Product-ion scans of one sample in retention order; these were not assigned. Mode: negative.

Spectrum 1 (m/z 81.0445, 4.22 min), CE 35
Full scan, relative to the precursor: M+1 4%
# W (0-10%)
64.018
# M (10-30%)
65.013
# VS (70-100%)
81.045

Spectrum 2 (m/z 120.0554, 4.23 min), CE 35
# W (0-10%)
61.987,62.962,86.036,116.882
# VS (70-100%)
120.056

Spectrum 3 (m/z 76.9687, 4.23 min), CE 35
# W (0-10%)
59.966,59.984
# VS (70-100%)
76.969

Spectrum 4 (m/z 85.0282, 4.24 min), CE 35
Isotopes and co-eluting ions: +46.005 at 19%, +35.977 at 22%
# W (0-10%)
66.900
# VS (70-100%)
85.028

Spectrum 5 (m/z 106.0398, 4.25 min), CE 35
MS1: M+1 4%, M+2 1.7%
# W (0-10%)
55.976,74.084
# M (10-30%)
64.018,65.013
# VS (70-100%)
106.040

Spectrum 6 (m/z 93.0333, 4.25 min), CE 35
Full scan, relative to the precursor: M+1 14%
# W (0-10%)
65.013,65.038,65.997,73.010,74.990,88.935
# VS (70-100%)
93.033

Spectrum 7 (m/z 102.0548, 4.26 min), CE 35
# W (0-10%)
50.534,51.562,54.867,56.110,60.271,63.859,64.112,64.219,69.864,72.837,75.660,76.218,76.847
# M (10-30%)
61.987
# S (30-70%)
73.028
# VS (70-100%)
102.055

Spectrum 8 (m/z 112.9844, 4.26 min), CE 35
# VS (70-100%)
68.995

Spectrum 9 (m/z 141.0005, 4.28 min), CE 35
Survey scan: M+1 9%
# W (0-10%)
60.908,62.899
# S (30-70%)
63.961,141.001
# VS (70-100%)
74.993

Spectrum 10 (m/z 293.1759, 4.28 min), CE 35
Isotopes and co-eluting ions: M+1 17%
# W (0-10%)
71.013,192.115
# M (10-30%)
293.177
# S (30-70%)
220.146
# VS (70-100%)
221.154,236.105

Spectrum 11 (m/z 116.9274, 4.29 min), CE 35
# W (0-10%)
71.049,73.028,90.009
# M (10-30%)
99.925
# VS (70-100%)
116.927

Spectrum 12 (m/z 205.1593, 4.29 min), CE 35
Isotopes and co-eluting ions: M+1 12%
# W (0-10%)
56.995,59.984,166.054,189.128
# VS (70-100%)
205.159

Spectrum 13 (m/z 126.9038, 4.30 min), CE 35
# VS (70-100%)
126.904

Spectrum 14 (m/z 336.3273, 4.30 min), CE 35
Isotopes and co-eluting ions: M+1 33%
# W (0-10%)
58.029,63.909,76.035,144.847,151.908,158.916,274.881,318.889
# VS (70-100%)
336.327

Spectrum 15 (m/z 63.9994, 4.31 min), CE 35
# W (0-10%)
63.961,64.131
# S (30-70%)
63.999
# VS (70-100%)
63.991

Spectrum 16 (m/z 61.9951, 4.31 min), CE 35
# W (0-10%)
60.992
# S (30-70%)
61.995
# VS (70-100%)
61.987

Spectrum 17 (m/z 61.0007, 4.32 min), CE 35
# VS (70-100%)
60.992

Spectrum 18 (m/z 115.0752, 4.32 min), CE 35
# W (0-10%)
59.013,71.013,73.040,108.028
# M (10-30%)
97.028,97.930
# VS (70-100%)
71.049,115.075

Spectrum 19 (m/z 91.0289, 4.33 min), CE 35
# W (0-10%)
59.013,59.966,64.018,75.961
# M (10-30%)
50.002
# S (30-70%)
74.990
# VS (70-100%)
91.029

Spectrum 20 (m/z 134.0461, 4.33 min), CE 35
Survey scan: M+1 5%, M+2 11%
# W (0-10%)
92.024
# M (10-30%)
107.035
# VS (70-100%)
134.046

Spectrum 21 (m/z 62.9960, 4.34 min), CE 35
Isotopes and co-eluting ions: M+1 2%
# VS (70-100%)
62.996

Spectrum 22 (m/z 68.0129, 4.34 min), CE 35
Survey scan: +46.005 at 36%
# W (0-10%)
57.632,65.997
# S (30-70%)
50.002
# VS (70-100%)
68.013

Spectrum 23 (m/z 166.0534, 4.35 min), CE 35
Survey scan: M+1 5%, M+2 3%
# W (0-10%)
80.964
# S (30-70%)
79.956
# VS (70-100%)
166.054

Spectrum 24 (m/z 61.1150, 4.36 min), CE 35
# VS (70-100%)
60.992

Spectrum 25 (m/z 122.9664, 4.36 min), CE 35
# M (10-30%)
52.918,58.029,65.013,66.964,70.046,74.073,79.928,80.011,108.020,116.069
# S (30-70%)
59.984,60.992,82.029
# VS (70-100%)
56.995,81.045

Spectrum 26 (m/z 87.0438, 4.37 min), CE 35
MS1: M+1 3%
# W (0-10%)
51.322,53.612,70.218,73.305,73.435,80.092
# VS (70-100%)
87.044

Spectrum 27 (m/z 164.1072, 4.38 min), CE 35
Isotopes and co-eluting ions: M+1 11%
# W (0-10%)
66.009,82.040,121.028,138.031,149.009
# M (10-30%)
108.020,120.044
# S (30-70%)
106.041
# VS (70-100%)
164.107

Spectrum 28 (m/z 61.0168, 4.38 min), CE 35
# VS (70-100%)
60.992

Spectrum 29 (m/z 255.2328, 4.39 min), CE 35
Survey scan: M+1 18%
# VS (70-100%)
255.233

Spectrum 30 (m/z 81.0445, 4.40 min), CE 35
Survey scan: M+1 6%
# W (0-10%)
64.018
# M (10-30%)
65.013
# VS (70-100%)
81.045

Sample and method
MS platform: Q Exactive
Material: standard mix of compounds in water
Method: HILIC negative mode DDA
Run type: standard
Run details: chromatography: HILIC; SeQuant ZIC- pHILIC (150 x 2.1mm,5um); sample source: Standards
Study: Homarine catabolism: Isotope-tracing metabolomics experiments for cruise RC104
